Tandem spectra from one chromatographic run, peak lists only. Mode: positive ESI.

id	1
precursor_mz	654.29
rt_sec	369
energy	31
621.42	100%
636.89	84%
622.27	74%
635.68	54%
637.60	52%
369.05	51%
623.39	51%
639.76	50%
593.12	41%
635.08	36%
373.32	32%
426.24	32%
607.50	30%
644.74	26%
620.65	25%
611.34	25%
609.31	24%
630.30	22%
647.17	22%
634.37	21%
390.05	21%
633.24	20%

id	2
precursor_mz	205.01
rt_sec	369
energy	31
187.10	100%
161.06	73%
170.14	32%
186.09	19%
178.99	15%
169.41	10%
172.98	7%
188.06	7%
84.20	5%
177.12	4%
159.03	4%
154.10	4%
160.01	4%
172.04	4%

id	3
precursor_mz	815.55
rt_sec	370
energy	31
797.69	100%
796.99	11%
738.40	8%
632.65	3%

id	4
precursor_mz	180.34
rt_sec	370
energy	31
134.14	100%
133.16	60%
163.06	33%
138.15	23%
135.08	21%
116.15	16%
162.07	10%
151.10	8%
164.14	6%
149.12	5%
161.04	4%
137.11	4%
153.07	4%
132.18	3%

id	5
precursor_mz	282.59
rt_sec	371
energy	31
153.08	100%
265.12	91%
251.15	37%
264.33	34%
250.08	31%
237.10	21%
239.06	15%
223.02	15%
247.14	15%
266.16	14%
253.03	9%
266.97	9%
171.07	8%
211.24	7%
236.17	7%
219.14	7%
238.20	7%
207.09	6%
254.15	6%
267.96	6%
233.32	5%
177.04	5%

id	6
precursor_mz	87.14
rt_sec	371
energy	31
55.07	100%
69.10	71%
57.18	9%

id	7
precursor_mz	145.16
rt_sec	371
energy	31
85.13	100%
127.05	44%
86.08	6%
103.05	5%

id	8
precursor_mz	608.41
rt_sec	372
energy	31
591.28	100%
590.59	36%
559.54	11%
573.52	5%
268.37	4%
558.68	3%

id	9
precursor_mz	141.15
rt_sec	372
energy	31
109.02	100%
84.13	51%
127.12	23%
85.13	17%
97.00	13%
141.06	5%
58.12	3%

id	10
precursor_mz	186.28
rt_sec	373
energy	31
169.06	100%
110.15	97%
167.06	70%
168.26	62%
123.19	25%
154.00	24%
153.15	19%
126.10	18%
111.15	18%
155.01	16%
143.04	12%
151.20	11%
141.07	10%
129.11	10%
140.09	10%
157.12	9%
139.18	8%
127.06	6%
125.24	6%
85.13	6%
159.06	5%
149.16	5%

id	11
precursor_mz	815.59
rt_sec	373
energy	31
797.46	100%
783.42	3%
673.05	3%

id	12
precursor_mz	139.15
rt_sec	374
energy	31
121.06	100%
107.06	63%
124.99	12%
139.01	11%

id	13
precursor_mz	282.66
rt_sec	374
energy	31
265.13	100%
251.12	60%
264.35	43%
250.05	39%
247.04	22%
237.07	22%
239.04	18%
255.05	17%
223.06	14%
253.13	13%
268.90	12%
134.25	10%
267.09	10%
254.01	9%
153.07	9%
171.24	8%
266.16	8%
238.09	8%
222.06	8%
211.20	8%
263.29	8%
252.25	7%

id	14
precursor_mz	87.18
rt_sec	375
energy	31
55.09	100%
69.08	82%
57.21	9%

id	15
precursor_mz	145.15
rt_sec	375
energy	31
85.11	100%
127.07	49%
86.19	6%
103.16	5%

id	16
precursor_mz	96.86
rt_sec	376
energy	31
69.09	100%
97.22	43%
55.30	27%
79.15	17%
67.26	12%
54.62	6%
68.13	3%

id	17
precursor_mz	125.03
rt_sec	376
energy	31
107.16	100%
93.09	7%
125.08	6%

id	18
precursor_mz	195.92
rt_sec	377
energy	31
163.95	100%

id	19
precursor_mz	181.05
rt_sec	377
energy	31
149.02	100%
134.17	74%
133.17	48%
135.19	16%
163.04	13%
162.06	8%
152.08	5%
148.13	5%
132.24	4%

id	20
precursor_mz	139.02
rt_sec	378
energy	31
121.07	100%
107.07	63%
139.05	12%
124.99	11%

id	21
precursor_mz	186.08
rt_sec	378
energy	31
110.08	100%
167.09	80%
153.93	41%
169.03	38%
168.08	37%
126.11	18%
157.06	12%
139.16	10%
153.01	10%
140.14	10%
143.10	9%
141.13	8%
111.16	7%
125.22	7%
158.07	7%
170.06	6%
149.11	6%
123.15	6%
151.18	5%
155.09	5%
144.03	4%
150.18	4%

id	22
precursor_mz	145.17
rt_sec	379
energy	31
127.05	100%
85.12	69%
99.07	22%
86.11	5%
103.19	3%

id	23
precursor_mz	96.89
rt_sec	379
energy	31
69.12	100%
55.11	15%
79.23	14%
97.11	7%
68.12	4%
67.13	4%

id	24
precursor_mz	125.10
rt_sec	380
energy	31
107.07	100%
93.04	12%
124.99	10%

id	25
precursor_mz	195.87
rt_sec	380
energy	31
163.98	100%

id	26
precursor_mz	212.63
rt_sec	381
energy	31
181.03	100%
195.12	34%
180.05	19%
194.12	18%
165.98	8%
150.15	6%
198.89	5%
184.06	5%
185.00	5%
177.09	4%
170.09	4%
169.19	4%
167.14	3%
168.13	3%

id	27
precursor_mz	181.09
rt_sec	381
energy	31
148.96	100%
134.14	80%
133.16	45%
135.12	19%
163.03	10%
162.05	8%
152.11	7%
105.00	5%
132.27	4%

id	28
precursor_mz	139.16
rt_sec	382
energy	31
121.07	100%
107.08	47%
125.07	8%
139.10	8%

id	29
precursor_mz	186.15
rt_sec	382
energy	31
110.10	100%
167.08	75%
153.84	57%
169.02	49%
168.10	42%
170.11	26%
126.18	16%
157.10	16%
139.13	12%
140.11	12%
111.15	10%
155.00	9%
158.10	8%
151.20	8%
143.07	8%
141.04	6%
123.13	6%
125.16	5%
149.17	5%
144.16	5%
138.23	4%
120.13	4%

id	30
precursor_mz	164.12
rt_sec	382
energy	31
131.95	100%
133.91	60%
117.91	22%
107.06	8%
149.87	5%

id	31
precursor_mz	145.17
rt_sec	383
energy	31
127.02	100%
85.11	60%
99.08	20%
86.10	5%
103.17	4%

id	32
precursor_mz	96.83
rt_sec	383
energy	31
69.23	100%
79.04	49%
55.15	41%
57.26	15%
68.17	11%
78.03	6%

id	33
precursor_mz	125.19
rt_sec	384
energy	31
107.04	100%
93.06	10%
125.08	9%

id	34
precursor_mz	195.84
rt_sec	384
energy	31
164.08	100%

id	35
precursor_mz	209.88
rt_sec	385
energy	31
177.86	100%
139.05	11%
167.08	11%
192.14	9%
163.06	8%
191.12	8%
164.04	7%
182.07	6%
179.94	4%
181.15	3%
179.22	3%

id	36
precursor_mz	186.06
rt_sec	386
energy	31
167.07	100%
110.08	94%
169.99	68%
169.02	66%
168.12	60%
153.94	36%
157.11	23%
143.09	15%
140.09	15%
139.06	15%
126.15	14%
111.05	12%
123.12	11%
158.17	11%
120.08	11%
153.00	10%
151.15	10%
144.14	7%
155.08	7%
149.03	7%
141.05	7%
142.23	6%

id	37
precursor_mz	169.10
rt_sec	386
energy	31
151.11	100%
137.00	48%
141.16	39%
123.22	16%
150.26	15%
152.12	11%
107.21	7%
140.23	6%
109.18	5%
125.11	5%
126.05	4%
122.40	4%
124.18	3%
136.13	3%

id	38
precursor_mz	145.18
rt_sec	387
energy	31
127.05	100%
85.13	49%
99.10	23%
86.12	4%

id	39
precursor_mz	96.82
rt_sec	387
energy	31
79.01	100%
69.10	44%
55.27	19%

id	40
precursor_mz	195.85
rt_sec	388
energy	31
164.06	100%

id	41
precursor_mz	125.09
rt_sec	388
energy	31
107.18	100%
93.07	7%
125.07	6%

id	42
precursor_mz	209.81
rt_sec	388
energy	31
177.84	100%
163.05	12%
139.09	11%
167.14	10%
164.00	7%
191.16	6%
192.12	6%
182.00	5%
180.05	4%
179.34	3%
181.10	3%

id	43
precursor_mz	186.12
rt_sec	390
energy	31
167.06	100%
170.09	96%
110.05	93%
169.07	76%
168.19	74%
154.07	39%
157.06	27%
142.99	24%
126.09	16%
140.16	16%
139.14	16%
123.19	15%
111.18	15%
151.12	12%
153.17	12%
120.13	12%
158.09	11%
141.03	11%
104.01	10%
149.19	10%
138.21	9%
155.16	9%

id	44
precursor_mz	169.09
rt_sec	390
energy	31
151.09	100%
141.16	35%
136.98	30%
123.15	18%
150.22	15%
107.12	7%
109.14	7%
152.13	7%
140.12	6%
126.16	4%
125.13	3%
122.13	3%

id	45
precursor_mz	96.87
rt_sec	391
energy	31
79.11	100%
68.98	33%
55.20	8%
70.32	6%

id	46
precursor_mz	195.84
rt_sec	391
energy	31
163.98	100%

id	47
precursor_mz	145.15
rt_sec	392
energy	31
127.02	100%
85.15	43%
99.11	23%

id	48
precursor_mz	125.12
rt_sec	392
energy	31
107.06	100%
93.03	11%
125.06	9%

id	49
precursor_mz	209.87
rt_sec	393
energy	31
177.87	100%
163.00	11%
167.15	8%
164.05	7%
139.14	7%
191.14	5%
181.99	4%
192.08	4%

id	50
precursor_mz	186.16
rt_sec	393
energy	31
170.02	100%
167.08	93%
110.08	91%
169.01	82%
168.17	63%
153.96	32%
157.07	22%
123.15	16%
139.17	15%
143.07	14%
140.14	13%
120.08	12%
151.17	12%
141.10	12%
126.10	11%
142.44	11%
111.20	10%
95.01	10%
153.13	9%
155.07	9%
104.14	8%
158.18	8%

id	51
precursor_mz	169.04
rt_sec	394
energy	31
151.09	100%
141.13	41%
137.01	26%
150.33	20%
123.16	17%
107.17	7%
109.14	6%
152.11	6%
140.11	5%
126.14	3%
125.10	3%
122.08	3%
149.06	3%

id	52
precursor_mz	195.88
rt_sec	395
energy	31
163.96	100%

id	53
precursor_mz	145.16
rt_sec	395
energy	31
127.05	100%
85.11	48%
99.16	22%

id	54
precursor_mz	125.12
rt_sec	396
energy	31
107.05	100%
93.05	12%
125.05	10%

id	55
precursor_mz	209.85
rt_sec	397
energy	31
177.94	100%
163.03	13%
163.99	9%
177.33	8%
167.07	7%
139.06	7%
192.07	4%
191.02	4%

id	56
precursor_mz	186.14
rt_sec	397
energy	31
167.10	100%
170.01	97%
110.09	93%
169.08	71%
168.20	70%
157.14	25%
153.96	25%
139.08	18%
123.12	17%
140.19	16%
143.16	15%
120.04	12%
151.13	12%
104.06	10%
126.12	10%
158.16	9%
95.12	9%
111.16	9%
141.06	8%
142.53	8%
149.17	7%
153.02	7%

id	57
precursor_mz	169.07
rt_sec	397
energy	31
150.95	100%
141.13	38%
137.08	16%
123.20	13%
152.10	7%
107.22	6%
140.17	5%
109.17	4%

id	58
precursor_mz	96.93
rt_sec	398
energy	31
79.03	100%
69.08	11%
55.10	6%
97.24	4%

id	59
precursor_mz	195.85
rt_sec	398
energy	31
163.95	100%

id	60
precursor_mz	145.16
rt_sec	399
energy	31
127.04	100%
85.11	47%
99.08	23%

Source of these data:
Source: Rattus norvegicus
Mass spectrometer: Thermo Q Exactive Orbitrap
Sample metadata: method: positive mode, reversed phase C18-PFP; material: brain tissue; chromatography: Reversed phase; ACE Excel 2 C18-PFP (100 x 2.1mm, 2um)
Title: Cocaine administration and withdrawal
